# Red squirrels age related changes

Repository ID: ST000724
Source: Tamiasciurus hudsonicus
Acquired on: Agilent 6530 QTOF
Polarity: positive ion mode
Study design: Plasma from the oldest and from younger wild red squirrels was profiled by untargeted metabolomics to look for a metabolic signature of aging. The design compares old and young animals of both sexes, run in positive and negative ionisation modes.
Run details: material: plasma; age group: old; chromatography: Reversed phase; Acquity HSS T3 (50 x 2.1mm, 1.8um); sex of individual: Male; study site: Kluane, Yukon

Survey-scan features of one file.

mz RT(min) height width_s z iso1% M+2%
385.346 23.21 6.8e3 3 - - -
199.169 23.21 4.8e3 2 - - -
327.286 23.21 4.5e3 3 - - -
185.151 23.21 3.9e3 3 - - -
171.137 23.21 3.3e3 2 - - -
603.296 23.21 3.3e3 7 1 42 -
157.121 23.21 3.0e3 3 - - -
397.273 23.21 1.1e4 3 - - -
463.369 23.21 3.4e3 4 - - -
456.371 23.21 3.4e3 3 - - -
483.350 23.21 3.4e3 7 - - -
555.422 23.21 3.1e3 4 - - -
381.225 23.22 3.1e3 4 - - -
617.475 23.23 1.7e4 3 1 40 32
421.255 23.23 9.9e3 4 - - -
380.227 23.23 8.7e3 5 - - -
818.570 23.23 8.2e3 4 1 54 -
856.565 23.23 6.5e3 3 1 54 -
411.247 23.23 5.5e3 5 - - -
864.572 23.23 4.8e3 3 1 57 44
878.550 23.23 4.6e3 3 1 60 -
693.538 23.23 4.4e3 5 - - -
502.361 23.23 4.3e3 5 - - -
595.440 23.23 4.3e3 3 - - -
448.275 23.23 3.6e3 3 - - -
603.428 23.23 3.4e3 3 - - -
334.308 23.23 3.1e3 3 - - -
479.372 23.23 2.9e3 10 - - -
607.497 23.24 2.0e4 3 1 45 -
853.726 23.24 1.8e4 10 1 65 -
840.573 23.24 1.8e4 3 1 49 -
615.459 23.24 1.2e4 4 1 44 -
836.545 23.24 1.1e4 3 1 55 -
597.449 23.24 8.3e3 3 1 41 61
444.255 23.24 8.2e3 4 - - -
611.430 23.24 8.1e3 6 - - -
812.543 23.24 7.6e3 4 1 50 -
518.322 23.24 7.4e3 4 - - -
329.243 23.24 7.3e3 3 - - -
369.232 23.24 7.2e3 5 - - -
366.230 23.24 6.8e3 4 - - -
445.238 23.24 6.8e3 5 - - -
427.260 23.24 6.4e3 5 - - -
453.255 23.24 6.3e3 3 1 45 -
862.560 23.24 6.2e3 3 1 58 -
846.565 23.24 5.8e3 3 - - -
682.521 23.24 5.6e3 3 1 61 -
883.770 23.24 5.5e3 10 1 71 29
820.555 23.24 5.3e3 9 1 53 -
880.567 23.24 4.7e3 3 1 56 58
879.734 23.24 4.3e3 10 1 53 -
629.469 23.24 4.3e3 3 - - -
896.588 23.24 4.1e3 3 1 52 44
808.578 23.24 3.9e3 3 - - -
609.486 23.24 3.6e3 2 - - -
542.326 23.24 3.6e3 3 - - -
544.338 23.24 3.6e3 5 - - -
780.551 23.24 3.5e3 4 1 62 76
451.346 23.24 3.4e3 5 - - -
440.277 23.24 3.4e3 5 - - -
691.497 23.24 3.4e3 4 1 62 -
628.436 23.24 3.2e3 2 - - -
858.577 23.24 3.1e3 9 - - -
796.547 23.25 1.8e4 4 1 49 -
182.630 23.25 8.3e3 5 - - -
792.520 23.25 3.7e3 3 - - -
399.253 23.25 3.4e3 3 - - -
794.536 23.25 3.2e3 4 1 68 -
903.737 23.25 3.1e3 11 - - -
671.489 23.26 1.5e4 5 1 61 -
437.270 23.26 1.0e4 3 - - -
800.579 23.26 8.7e3 6 - - -
182.630 23.26 8.2e3 5 - - -
495.310 23.26 4.4e3 2 - - -
774.566 23.26 9.4e3 4 1 47 20
496.339 23.26 3.1e3 6 - - -
457.330 23.27 1.5e4 3 1 30 11
569.387 23.27 9.9e3 3 1 39 -
435.345 23.27 5.2e3 4 - - -
433.270 23.30 7.5e3 3 - - -
675.673 23.30 7.4e3 3 - - -
687.551 23.30 6.3e3 9 1 55 -
383.399 23.30 3.7e3 3 - - -
422.294 23.30 3.0e3 3 - - -
538.388 23.31 5.4e3 4 1 41 -
394.271 23.31 4.2e3 2 - - -
704.543 23.31 3.3e3 3 - - -
349.242 23.31 1.6e4 3 1 25 8
392.240 23.31 7.8e3 4 - - -
309.694 23.31 7.5e3 4 2 36 -
647.483 23.31 5.0e3 3 - - -
355.260 23.31 4.6e3 3 - - -
614.413 23.31 4.0e3 2 - - -
451.337 23.31 3.9e3 4 1 42 -
406.234 23.31 3.3e3 4 - - -
612.433 23.31 3.3e3 4 - - -
595.433 23.31 3.2e3 5 - - -
464.837 23.31 3.2e3 2 3 48 -
818.581 23.32 5.4e3 8 1 53 -
801.685 23.32 3.8e3 5 - - -
669.531 23.32 3.0e3 6 - - -
401.341 23.33 6.4e3 3 1 33 24
553.406 23.33 5.0e3 4 1 33 -
445.227 23.33 4.1e3 7 1 33 -
126.986 23.33 3.3e3 9 - - -
192.116 23.35 1.3e4 3 2 24 -
352.253 23.36 5.7e3 3 - - -
848.577 23.36 4.8e3 4 1 53 -
628.431 23.36 4.2e3 3 - - -
393.302 23.36 4.2e3 5 - - -
606.449 23.36 1.4e4 4 1 41 -
340.252 23.36 5.9e3 3 2 41 -
826.593 23.37 1.5e4 4 1 41 17
289.252 23.37 8.8e3 3 - - -
437.266 23.37 5.1e3 3 1 33 50
799.566 23.37 3.2e3 13 - - -
824.577 23.38 1.4e4 5 1 53 -
816.577 23.38 1.3e4 5 1 47 -
315.245 23.38 9.0e3 3 - - -
776.577 23.38 3.8e3 4 1 55 -
337.169 23.38 3.2e3 15 - - -
502.217 23.38 3.0e3 7 - - -
420.775 23.39 1.2e4 4 2 57 -
453.335 23.39 9.8e3 8 1 37 11
293.245 23.39 5.0e3 4 - - -
522.355 23.39 4.0e3 5 1 38 -
680.520 23.39 3.9e3 3 1 52 -
620.417 23.39 3.0e3 3 - - -
290.238 23.40 1.7e4 3 2 37 -
155.111 23.40 1.4e4 4 2 20 -
271.262 23.40 1.4e4 3 - - -
196.135 23.40 8.5e3 3 2 29 -
310.750 23.40 7.7e3 3 2 45 -
673.524 23.40 6.0e3 3 1 40 -
394.282 23.40 3.7e3 5 - - -
425.365 23.40 3.6e3 3 2 50 -
789.607 23.40 3.3e3 3 1 52 -
772.550 23.41 5.3e3 6 - - -
369.349 23.41 3.8e3 8 1 34 -
719.567 23.41 3.9e3 5 1 48 -
554.375 23.41 3.3e3 4 2 61 -
585.378 23.42 4.6e3 3 1 42 -
734.896 23.43 3.3e3 4 2 72 -
510.349 23.43 3.2e3 3 - - -
419.314 23.44 6.0e3 7 1 35 -
393.291 23.44 4.1e3 2 - - -
419.317 23.45 6.3e3 9 1 34 -
842.590 23.45 4.5e3 23 1 57 53
864.574 23.45 4.4e3 4 - - -
447.346 23.45 3.5e3 3 - - -
139.983 23.45 3.1e3 18 - - -
653.475 23.46 4.0e3 4 - - -
464.373 23.46 2.9e3 3 - - -
673.505 23.46 5.6e3 4 1 49 -
649.499 23.46 4.4e3 3 - - -
571.399 23.47 4.4e3 3 - - -
661.528 23.48 5.8e3 4 1 43 -
742.511 23.49 4.6e3 2 - - -
691.537 23.49 4.5e3 3 - - -
319.260 23.50 7.8e3 4 1 25 -
464.386 23.50 5.1e3 3 2 61 -
616.436 23.50 4.1e3 5 1 45 -
317.250 23.50 3.9e3 2 - - -
817.584 23.50 3.4e3 3 - - -
265.251 23.50 3.1e3 3 - - -
718.503 23.51 1.1e4 3 - - -
828.610 23.51 5.1e3 3 - - -
541.354 23.51 8.4e3 3 1 37 -
369.279 23.52 1.7e4 3 - - -
347.295 23.52 1.1e4 3 1 28 -
503.378 23.52 5.1e3 4 - - -
741.554 23.53 8.0e3 4 - - -
364.321 23.53 4.5e3 4 - - -
763.537 23.54 3.3e3 4 1 62 31
615.442 23.54 3.3e3 3 - - -
390.252 23.54 3.0e3 4 - - -
675.517 23.55 1.4e4 4 1 46 -
839.574 23.55 3.8e3 5 - - -
517.359 23.55 3.0e3 6 - - -
569.388 23.56 5.3e3 4 1 37 -
188.979 23.56 3.1e3 31 - - -
585.384 23.56 4.4e3 3 1 30 -
126.986 23.56 4.2e3 28 - - -
214.988 23.56 3.7e3 61 - - -
141.960 23.57 1.4e4 40 - - -
599.464 23.57 1.0e4 4 1 43 -
608.466 23.57 7.3e3 4 1 45 -
883.771 23.57 6.1e3 14 1 59 25
630.452 23.57 3.3e3 5 1 61 -
455.317 23.58 8.0e3 9 - - -
687.549 23.58 4.0e3 10 1 49 27
147.953 23.58 3.6e3 31 - - -
717.555 23.58 3.3e3 5 1 58 -
878.732 23.59 1.7e4 14 - - -
803.607 23.59 4.2e3 4 - - -
824.574 23.60 7.0e3 18 - - -
167.009 23.60 4.8e3 31 - - -
421.329 23.60 3.8e3 3 - - -
446.371 23.61 2.0e4 5 1 21 -
947.731 23.61 1.4e4 3 1 67 24
826.594 23.61 7.2e3 7 1 49 24
804.610 23.61 7.1e3 4 1 49 -
138.972 23.61 4.5e3 54 - - -
271.680 23.61 4.5e3 3 - - -
912.607 23.61 3.9e3 4 1 55 -
723.506 23.61 3.7e3 4 - - -
848.765 23.61 2.9e3 21 1 74 -
655.492 23.61 9.1e3 9 1 49 -
879.737 23.61 7.7e3 15 1 35 26
707.568 23.61 4.9e3 5 1 42 -
903.739 23.61 4.3e3 13 1 61 -
176.953 23.61 4.0e3 24 - - -
185.988 23.61 3.8e3 31 - - -
872.766 23.61 3.4e3 15 - - -
756.559 23.61 3.2e3 4 1 58 53
579.440 23.62 5.1e3 12 - - -
774.559 23.62 4.6e3 7 - - -
133.930 23.62 4.1e3 24 - - -
801.680 23.62 3.8e3 10 - - -
595.418 23.62 3.5e3 4 1 42 -
883.595 23.62 3.5e3 4 1 71 -
463.378 23.63 3.4e3 7 - - -
425.341 23.64 8.5e3 3 1 34 -
182.631 23.64 4.3e3 3 - - -
385.346 23.64 4.2e3 3 - - -
467.353 23.64 3.2e3 3 - - -
181.125 23.65 9.3e3 3 2 23 -
323.295 23.65 9.2e3 3 - - -
345.277 23.65 4.2e3 3 - - -
567.372 23.65 4.0e3 4 1 42 -
772.549 23.66 4.0e3 7 - - -
529.395 23.66 3.3e3 4 - - -
551.377 23.66 1.3e4 4 - - -
357.251 23.66 1.2e4 4 2 52 -
705.554 23.66 1.1e4 4 1 43 19
451.287 23.66 1.0e4 3 1 33 -
727.540 23.66 6.2e3 4 - - -
351.258 23.66 4.6e3 4 - - -
794.535 23.66 3.7e3 7 - - -
392.282 23.66 3.4e3 3 - - -
410.259 23.66 3.4e3 3 - - -
372.255 23.66 3.1e3 2 2 47 -
144.969 23.67 3.1e3 31 - - -
770.512 23.67 3.0e3 4 1 62 -
748.552 23.68 3.0e3 4 - - -
822.562 23.69 8.5e3 10 - - -
608.997 23.69 3.8e3 43 - - -
116.986 23.70 5.9e3 30 - - -
566.419 23.70 3.1e3 4 - - -
186.981 23.71 2.0e4 31 - - -
99.969 23.71 1.9e4 31 - - -
555.371 23.71 1.5e4 3 - - -
323.710 23.71 1.3e4 4 2 38 -
796.552 23.71 3.5e3 9 - - -
517.393 23.72 1.1e4 3 1 31 12
562.451 23.72 4.3e3 3 1 45 -
818.535 23.72 3.5e3 5 1 50 -
139.983 23.72 3.1e3 24 - - -
127.957 23.72 1.1e4 55 - - -
101.965 23.72 7.6e3 30 - - -
174.958 23.72 6.8e3 30 - - -
169.984 23.72 6.3e3 55 - - -
173.961 23.73 8.2e3 63 - - -
743.577 23.73 3.6e3 3 - - -
581.453 23.74 3.9e3 5 1 48 -
750.523 23.75 1.4e4 4 1 47 -
182.968 23.75 7.8e3 44 - - -
820.548 23.75 5.6e3 9 1 54 -
728.526 23.76 1.6e4 3 1 51 19
379.244 23.76 1.1e4 4 2 47 -
720.530 23.76 5.0e3 3 2 58 -
378.245 23.76 4.3e3 4 - - -
846.563 23.77 6.1e3 6 1 51 -
781.524 23.77 4.5e3 10 - - -
791.533 23.77 3.4e3 4 1 53 47
651.463 23.77 3.1e3 5 - - -
641.407 23.77 1.8e4 4 1 35 14
497.364 23.77 1.3e4 4 1 35 13
798.556 23.77 6.8e3 8 1 47 -
868.511 23.77 3.2e3 7 - - -
408.748 23.78 1.3e4 5 2 55 -
848.576 23.78 5.7e3 11 1 50 -
862.583 23.78 3.5e3 4 - - -
884.607 23.79 7.2e3 4 1 63 -
613.248 23.79 5.1e3 4 1 42 -
858.489 23.79 4.6e3 4 1 61 46
766.541 23.79 4.3e3 6 1 62 -
788.525 23.79 3.0e3 7 - - -
796.543 23.80 2.1e4 4 - - -
774.564 23.80 2.1e4 3 1 53 -
140.995 23.80 1.7e4 31 - - -
406.760 23.80 4.9e3 4 2 48 -
205.988 23.80 3.3e3 61 - - -
743.568 23.81 1.7e4 4 1 47 14
657.506 23.81 1.3e4 5 1 41 12
159.983 23.81 6.2e3 44 - - -
155.003 23.82 2.9e3 31 - - -
738.547 23.82 5.0e3 5 1 73 -
113.976 23.82 3.7e3 40 - - -
98.962 23.82 3.6e3 30 - - -
599.432 23.83 7.3e3 3 - - -
142.991 23.83 7.2e3 31 - - -
469.334 23.83 5.0e3 5 - - -
677.550 23.83 4.4e3 4 - - -
600.443 23.83 2.9e3 5 - - -
601.473 23.85 3.6e3 4 - - -
909.546 23.86 9.4e3 12 1 61 -
373.243 23.86 4.9e3 4 2 52 -
773.522 23.86 4.3e3 3 - - -
785.511 23.86 4.1e3 4 - - -
719.570 23.87 1.9e4 4 1 46 -
741.550 23.87 1.1e4 3 - - -
559.397 23.87 8.1e3 2 2 69 -
393.757 23.87 6.4e3 4 2 54 -
708.529 23.87 4.8e3 3 2 72 -
769.506 23.87 4.4e3 2 1 69 61
394.756 23.87 3.8e3 4 - - -
568.379 23.87 3.5e3 3 - - -
762.558 23.87 3.4e3 4 - - -
396.747 23.87 4.8e3 7 2 49 -
459.387 23.88 7.6e3 4 1 31 -
169.125 23.89 6.5e3 3 - - -
915.734 23.89 4.0e3 2 1 69 -
189.638 23.90 1.8e4 3 2 22 -
727.574 23.90 1.0e4 3 1 55 16
627.533 23.90 9.6e3 9 1 48 -
620.491 23.90 8.6e3 2 1 44 -
299.296 23.90 6.1e3 3 - - -
585.358 23.90 4.9e3 3 1 43 -
293.179 23.91 1.6e4 3 2 36 -
592.461 23.91 1.1e4 3 1 42 16
322.679 23.91 8.5e3 3 2 40 -
442.321 23.91 7.9e3 2 2 60 -
566.874 23.91 6.4e3 2 - - -
425.339 23.91 6.1e3 3 - - -
839.566 23.91 5.9e3 2 2 93 -
649.329 23.91 5.4e3 3 1 35 58
323.678 23.91 4.4e3 2 - - -
575.362 23.91 4.2e3 2 2 81 -
849.057 23.91 3.7e3 2 2 91 -
74.097 23.91 3.1e3 4 - - -
831.572 23.92 1.3e4 2 2 93 -
434.324 23.92 6.6e3 3 2 60 -
841.562 23.92 6.0e3 2 1 51 -
537.416 23.92 4.0e3 5 1 37 -
590.476 23.92 3.5e3 4 - - -
823.572 23.92 1.6e4 3 2 110 -
558.377 23.92 1.4e4 3 2 68 -
833.562 23.92 8.3e3 3 2 72 -
314.682 23.92 7.8e3 6 - - -
568.366 23.92 4.9e3 3 2 57 -
626.329 23.92 4.6e3 5 - - -
562.448 23.92 4.5e3 4 1 48 -
826.063 23.93 9.6e3 4 1 36 -
672.335 23.93 8.6e3 4 1 48 -
952.151 23.93 6.5e3 4 2 126 -
622.479 23.93 4.8e3 5 1 46 -
826.542 23.94 1.8e4 10 1 47 -
559.365 23.94 1.3e4 3 2 57 -
916.531 23.94 4.4e3 4 - - -
550.379 23.95 1.9e4 3 2 76 -
633.331 23.95 9.8e3 4 1 38 53
315.679 23.95 4.1e3 5 2 42 -
915.137 23.95 3.5e3 3 2 102 -
305.696 23.95 3.3e3 5 - - -
940.146 23.96 1.4e4 3 2 116 -
752.519 23.97 8.0e3 7 1 44 -
942.143 23.97 3.4e3 4 1 37 -
674.951 23.98 1.4e4 4 2 83 -
764.523 23.98 7.3e3 4 1 54 -
683.940 23.98 6.5e3 4 2 83 -
726.544 23.98 3.0e3 6 - - -
715.574 23.99 6.6e3 6 - - -
500.314 23.99 6.4e3 4 1 27 -
337.165 23.99 4.0e3 7 - - -
799.527 24.00 1.5e4 3 2 91 -
418.741 24.00 1.3e4 5 2 47 -
808.517 24.00 7.4e3 2 2 76 -
419.741 24.00 7.3e3 5 2 40 -
738.513 24.00 7.1e3 5 1 47 -
502.330 24.00 6.8e3 4 1 30 -
335.154 24.00 3.5e3 4 - - -
615.264 24.01 5.7e3 4 1 39 -
613.249 24.01 4.7e3 5 1 41 -
882.484 24.01 4.2e3 5 1 59 66
417.742 24.01 3.8e3 6 2 61 -
870.522 24.02 5.7e3 5 1 60 -
864.509 24.02 5.1e3 5 1 51 26
921.485 24.02 3.5e3 6 1 82 34
421.754 24.02 3.1e3 7 2 59 -
182.968 24.02 6.1e3 7 - - -
138.972 24.02 3.4e3 7 - - -
140.995 24.03 1.3e4 6 - - -
127.957 24.03 8.5e3 6 - - -
173.961 24.03 6.9e3 7 - - -
909.547 24.03 6.1e3 5 1 54 27
860.498 24.03 5.7e3 5 1 56 41
159.982 24.03 5.0e3 6 1 20 -
142.990 24.03 4.9e3 6 - - -
167.009 24.03 3.5e3 5 - - -
